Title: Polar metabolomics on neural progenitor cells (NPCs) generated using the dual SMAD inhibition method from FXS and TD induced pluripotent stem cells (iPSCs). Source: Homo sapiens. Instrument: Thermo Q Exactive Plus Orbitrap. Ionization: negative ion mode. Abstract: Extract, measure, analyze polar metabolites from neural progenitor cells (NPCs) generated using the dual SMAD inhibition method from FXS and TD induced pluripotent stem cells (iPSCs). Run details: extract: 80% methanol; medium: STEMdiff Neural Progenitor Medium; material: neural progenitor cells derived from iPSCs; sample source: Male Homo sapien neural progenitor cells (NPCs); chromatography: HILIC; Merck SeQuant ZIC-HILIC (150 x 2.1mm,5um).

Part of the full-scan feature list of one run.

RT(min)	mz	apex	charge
12.68	215.057	1.2e5	-
12.68	187.081	1.2e5	-
12.68	122.043	1.2e5	-
12.68	178.072	1.1e5	-
12.69	268.095	1.1e5	-
12.73	203.088	1.5e5	-
12.73	192.066	1.4e5	-
12.73	185.090	1.3e5	-
12.76	265.057	1.9e5	-
12.78	143.035	1.3e5	-
12.78	106.048	1.3e5	-
12.78	187.073	1.2e5	-
12.80	118.950	2.3e5	-
12.80	319.064	2.1e5	-
12.80	313.186	1.5e5	-
12.80	136.961	1.5e5	-
12.83	216.928	2.9e5	-
12.83	272.884	2.0e5	-
12.83	252.924	1.9e5	-
12.83	140.964	1.6e5	-
12.83	146.101	1.2e5	-
12.85	198.954	1.8e5	-
12.85	180.957	1.6e5	-
12.85	176.935	1.3e5	-
12.85	224.916	1.3e5	-
12.85	196.928	1.1e5	-
12.87	195.905	1.5e5	-
12.90	162.959	2.4e5	-
12.90	194.946	1.6e5	-
12.95	85.003	1.1e5	-
12.97	130.050	1.3e5	-
12.97	199.097	1.3e5	-
12.99	133.013	2.5e5	-
12.99	83.012	1.3e5	-
13.04	306.077	5.2e5	-
13.04	175.024	3.0e5	-
13.04	217.084	1.5e5	-
13.04	132.085	1.4e5	-
13.04	164.071	1.2e5	-
13.07	271.082	3.7e5	-
13.07	192.066	1.4e5	-
13.07	131.043	1.3e5	-
13.07	151.070	1.3e5	-
13.07	118.050	1.2e5	-
13.07	315.046	1.9e5	-
13.09	108.032	1.4e5	-
13.09	489.158	1.2e5	-
13.11	154.946	8.3e5	-
13.11	293.064	6.6e5	1
13.11	235.079	4.2e5	-
13.11	213.084	2.9e5	-
13.11	174.954	2.5e5	-
13.11	253.077	2.4e5	-
13.11	240.089	2.3e5	-
13.11	391.180	1.9e5	1
13.11	139.061	1.6e5	-
13.11	172.070	1.6e5	-
13.11	211.060	1.5e5	-
13.11	185.111	1.5e5	-
13.11	242.068	1.4e5	-
13.14	521.328	1.7e5	1
13.14	154.086	1.3e5	-
13.14	121.059	1.3e5	-
13.16	117.019	5.2e5	-
13.16	173.957	3.6e5	-
13.16	347.216	3.5e5	-
13.16	156.077	3.3e5	-
13.16	118.003	2.7e5	-
13.16	174.101	2.5e5	-
13.16	164.057	2.1e5	-
13.16	218.104	2.1e5	-
13.16	124.014	1.9e5	-
13.16	182.046	1.8e5	-
13.16	188.046	1.7e5	-
13.16	132.039	1.7e5	-
13.16	445.194	1.4e5	1
13.16	209.067	1.4e5	-
13.16	166.025	1.3e5	-
13.16	138.019	1.3e5	-
13.16	123.066	1.2e5	-
13.16	244.084	2.4e5	-
13.16	224.094	1.9e5	-
13.16	257.116	1.7e5	-
13.16	231.089	1.4e5	-
13.18	178.062	4.5e5	-
13.18	241.084	4.0e5	1
13.18	185.046	2.8e5	-
13.18	143.035	2.7e5	-
13.18	190.061	2.7e5	-
13.18	220.084	2.5e5	-
13.18	155.035	2.5e5	-
13.18	206.068	2.3e5	-
13.18	246.100	2.3e5	-
13.18	170.046	2.2e5	-
13.18	223.073	2.0e5	-
13.18	187.073	2.0e5	-
13.18	144.019	1.9e5	-
13.18	215.057	1.7e5	-
13.18	197.082	1.7e5	-
13.18	149.082	1.7e5	-
13.18	251.105	1.7e5	-
13.18	204.052	1.6e5	-
13.18	197.057	1.6e5	-
13.18	188.082	1.6e5	-
13.18	92.013	1.5e5	-
13.18	176.065	1.5e5	-
13.18	160.070	1.5e5	-
13.18	121.003	1.4e5	-
13.18	187.081	1.4e5	-
13.18	145.040	1.4e5	-
13.18	107.060	1.4e5	-
13.18	268.096	1.4e5	-
13.18	186.041	1.4e5	-
13.18	254.105	1.4e5	-
13.18	238.084	1.4e5	-
13.18	167.045	1.3e5	-
13.18	181.051	1.3e5	-
13.18	270.111	1.3e5	-
13.18	224.058	1.3e5	-
13.18	119.043	1.3e5	-
13.18	192.088	1.2e5	-
13.18	187.098	1.2e5	-
13.18	149.071	1.2e5	-
13.18	186.067	1.2e5	-
13.18	174.030	1.2e5	-
13.18	208.062	1.2e5	-
13.18	154.025	1.2e5	-
13.18	163.069	1.1e5	-
13.18	134.054	1.1e5	-
13.18	254.079	1.1e5	-
13.26	232.925	5.5e5	-
13.26	213.186	1.1e5	-
13.33	115.002	1.2e5	-
13.33	164.071	1.2e5	-
13.35	301.051	1.6e5	-
13.35	154.086	1.3e5	-
13.37	116.927	8.7e5	-
13.37	195.905	1.6e5	-
13.37	106.036	1.2e5	-
13.37	235.953	1.2e5	-
13.40	194.905	1.0e6	-
13.42	121.003	1.2e5	-
13.45	71.012	1.5e5	-
13.47	147.030	2.5e5	-
13.47	272.884	2.0e5	-
13.55	294.111	1.5e5	-
13.57	214.073	9.0e5	-
13.57	158.046	8.0e5	-
13.57	174.066	7.4e5	-
13.57	117.019	7.4e5	-
13.57	147.030	7.1e5	-
13.57	210.078	6.7e5	-
13.57	160.062	6.4e5	-
13.57	135.019	5.9e5	-
13.57	200.094	5.4e5	-
13.57	213.089	5.4e5	-
13.57	204.088	5.3e5	-
13.57	174.078	5.3e5	-
13.57	164.082	5.2e5	-
13.57	162.077	5.2e5	-
13.57	119.060	5.1e5	-
13.57	183.067	5.1e5	-
13.57	159.030	5.0e5	-
13.57	156.056	4.9e5	-
13.57	89.013	4.8e5	-
13.57	211.073	4.8e5	-
13.57	137.046	4.7e5	-
13.57	196.062	4.7e5	-
13.57	146.054	4.6e5	-
13.57	218.068	4.4e5	-
13.57	203.093	4.4e5	-
13.57	115.014	4.4e5	-
13.57	190.061	4.3e5	-
13.57	142.040	4.2e5	-
13.57	169.051	4.2e5	-
13.57	98.035	4.0e5	-
13.57	168.041	3.9e5	-
13.57	155.035	3.9e5	-
13.57	118.003	3.7e5	-
13.57	123.030	3.6e5	-
13.57	104.024	3.5e5	-
13.57	84.019	3.4e5	-
13.57	148.062	3.2e5	-
13.57	207.088	3.2e5	-
13.57	180.077	3.2e5	-
13.57	146.046	3.1e5	-
13.57	212.057	3.0e5	-
13.57	220.084	2.9e5	-
13.57	164.065	2.9e5	-
13.57	218.104	2.9e5	-
13.57	215.068	2.8e5	-
13.57	201.089	2.8e5	-
13.57	227.068	2.7e5	-
13.57	124.014	2.7e5	-
13.57	170.046	2.7e5	-
13.57	109.003	2.7e5	-
13.57	144.019	2.6e5	-
13.57	174.030	2.5e5	-
13.57	79.029	2.5e5	-
13.57	188.093	2.5e5	-
13.57	174.041	2.5e5	-
13.57	178.072	2.4e5	-
13.57	158.054	2.4e5	-
13.57	167.045	2.3e5	-
13.57	164.057	2.3e5	-
13.57	149.082	2.3e5	-
13.57	209.067	2.2e5	-
13.57	112.003	2.2e5	-
13.57	160.070	2.1e5	-
13.57	204.052	2.1e5	-
13.57	187.073	2.1e5	-
13.57	108.032	2.1e5	-
13.57	85.003	2.1e5	-
13.57	156.041	2.0e5	-
13.57	181.072	1.9e5	-
13.57	92.013	1.8e5	-
13.57	123.066	1.8e5	-
13.57	121.059	1.8e5	-
13.57	176.065	1.8e5	-
13.57	187.098	1.8e5	-
13.57	188.046	1.8e5	-
13.57	195.052	1.8e5	-
13.57	137.071	1.8e5	-
13.57	197.083	1.8e5	-
13.57	268.096	1.8e5	-
13.57	197.057	1.7e5	-
13.57	163.069	1.7e5	-
13.57	269.080	1.6e5	-
13.57	179.093	1.6e5	-
13.57	254.105	1.6e5	-
13.57	151.070	1.6e5	-
13.57	189.089	1.6e5	-
13.57	152.082	1.6e5	-
13.57	181.051	1.6e5	-
13.57	192.041	1.5e5	-
13.57	188.082	1.5e5	-
13.57	162.041	1.5e5	-
13.57	201.041	1.5e5	-
13.57	166.025	1.5e5	-
13.57	226.084	1.5e5	-
13.57	139.061	1.5e5	-
13.57	96.019	1.3e5	-
13.57	233.079	1.3e5	-
13.57	148.070	1.3e5	-
13.57	199.097	1.3e5	-
13.57	227.094	1.3e5	-
13.57	298.106	1.2e5	-
13.57	215.105	1.2e5	-
13.57	208.072	1.2e5	-
13.59	76.003	4.6e5	-
13.59	129.029	2.3e5	-
13.59	84.044	1.1e5	-
13.61	112.936	6.5e5	-
13.61	134.046	2.3e5	-
13.61	133.013	1.3e5	-
13.61	213.185	1.2e5	-
13.69	220.101	1.3e5	-
13.69	185.154	1.3e5	-
13.71	117.020	5.6e5	-
13.71	121.003	1.8e5	-
13.71	106.043	1.5e5	-
13.71	96.044	1.4e5	-
13.71	152.082	1.3e5	-
13.71	126.055	1.3e5	-
13.71	145.040	1.2e5	-
13.71	134.054	1.2e5	-
13.73	94.003	1.0e6	-
13.73	76.987	3.4e5	-
13.73	172.969	1.3e5	-
13.73	121.059	1.2e5	-
13.76	136.948	2.7e5	-
13.76	185.111	1.3e5	-
13.78	182.963	1.9e5	-
13.78	196.928	1.2e5	-
13.80	78.958	1.0e6	-
13.80	103.039	1.6e5	-
13.80	194.939	1.4e5	-
13.80	90.026	1.3e5	-
13.80	278.116	1.2e5	-
13.83	117.019	5.5e5	-
13.83	152.082	1.6e5	-
13.83	113.023	1.4e5	-
13.83	87.019	1.3e5	-
13.85	189.089	1.3e5	-
13.88	115.029	2.9e5	-
13.88	215.057	2.5e5	-
13.88	99.055	1.8e5	-
13.88	192.088	1.7e5	-
13.88	179.093	1.4e5	-
13.88	203.068	1.3e5	-
13.88	99.007	1.2e5	-
13.88	138.019	1.1e5	-
13.90	225.089	5.8e5	-
13.90	143.035	4.0e5	-
13.90	194.056	3.1e5	-
13.90	174.030	2.3e5	-
13.90	108.032	2.2e5	-
13.90	176.065	2.2e5	-
13.90	187.081	2.1e5	-
13.90	285.111	1.8e5	-
13.90	163.069	1.8e5	-
13.90	221.104	1.6e5	-
13.90	132.030	1.6e5	-
13.90	149.071	1.5e5	-
13.90	96.019	1.5e5	-
13.90	163.025	1.5e5	-
13.90	195.067	1.5e5	-
13.90	219.052	1.5e5	-
13.90	166.025	1.5e5	-
13.90	134.054	1.5e5	-
13.90	296.127	1.3e5	-
13.90	151.025	1.3e5	-
13.90	228.053	1.2e5	-
13.90	112.998	1.2e5	-
13.90	248.116	1.2e5	-
13.90	176.093	1.1e5	-
13.95	154.025	1.8e5	-
13.97	123.066	2.1e5	-
13.97	181.051	1.3e5	-
14.00	228.089	7.1e5	-
14.00	199.062	5.9e5	-
14.00	232.084	4.9e5	-
14.00	217.073	4.6e5	-
14.00	115.014	4.5e5	-
14.00	172.051	4.4e5	-
14.00	226.073	4.1e5	1
14.00	244.084	4.1e5	1
14.00	229.084	4.1e5	1
14.00	255.100	4.0e5	1
14.00	230.068	3.9e5	-
14.00	241.084	3.9e5	1
14.00	220.084	3.7e5	-
14.00	76.003	3.6e5	-
14.00	230.105	3.5e5	1
14.00	243.100	3.5e5	1
14.00	239.105	3.4e5	1
14.00	237.089	3.3e5	1
14.00	242.105	3.3e5	1
14.00	182.046	3.1e5	-
14.00	224.094	2.9e5	1
14.00	240.089	2.8e5	-
14.00	178.072	2.8e5	-
14.00	223.074	2.6e5	-
14.00	259.095	2.6e5	-
14.00	144.019	2.5e5	-
14.00	257.116	2.4e5	-
14.00	234.100	2.4e5	-
14.00	188.046	2.3e5	-
14.00	269.116	2.3e5	1
14.00	227.105	2.3e5	-
14.00	207.052	2.3e5	-
14.00	246.100	2.3e5	-
14.00	135.038	2.3e5	-
14.00	267.100	2.3e5	1
14.00	253.085	2.2e5	1
14.00	163.050	2.2e5	-
14.00	121.059	2.2e5	-
14.00	258.100	2.2e5	-
14.00	216.052	2.1e5	-
14.00	92.013	2.1e5	-
14.00	231.089	2.0e5	-
14.00	221.068	2.0e5	-
14.00	188.082	2.0e5	-
14.00	85.039	2.0e5	-
14.00	245.079	1.9e5	-
14.00	197.082	1.8e5	-
14.00	271.095	1.8e5	-
14.00	229.073	1.8e5	-
14.00	231.100	1.8e5	-
14.00	248.079	1.8e5	-
14.00	262.095	1.8e5	-
14.00	282.111	1.8e5	-
14.00	148.014	1.8e5	-
14.00	251.105	1.8e5	-
14.00	165.066	1.7e5	-
14.00	131.043	1.7e5	-
14.00	235.084	1.7e5	-
14.00	192.041	1.7e5	-
14.00	249.090	1.7e5	-
14.00	223.083	1.7e5	-
14.00	222.078	1.7e5	-
14.00	141.020	1.6e5	-
14.00	83.032	1.6e5	-
14.00	239.069	1.6e5	-
14.00	273.111	1.6e5	-
14.00	297.111	1.5e5	-
14.00	257.080	1.5e5	-
14.00	283.096	1.5e5	-
14.00	252.101	1.5e5	-
14.00	256.084	1.5e5	-
14.00	281.116	1.5e5	-
14.00	265.085	1.5e5	1
14.00	238.074	1.4e5	-
14.00	131.060	1.4e5	-
14.00	260.079	1.4e5	-
14.00	240.100	1.4e5	-
14.00	266.116	1.3e5	-
14.00	238.085	1.3e5	-
14.00	226.110	1.3e5	-
14.00	274.095	1.3e5	-
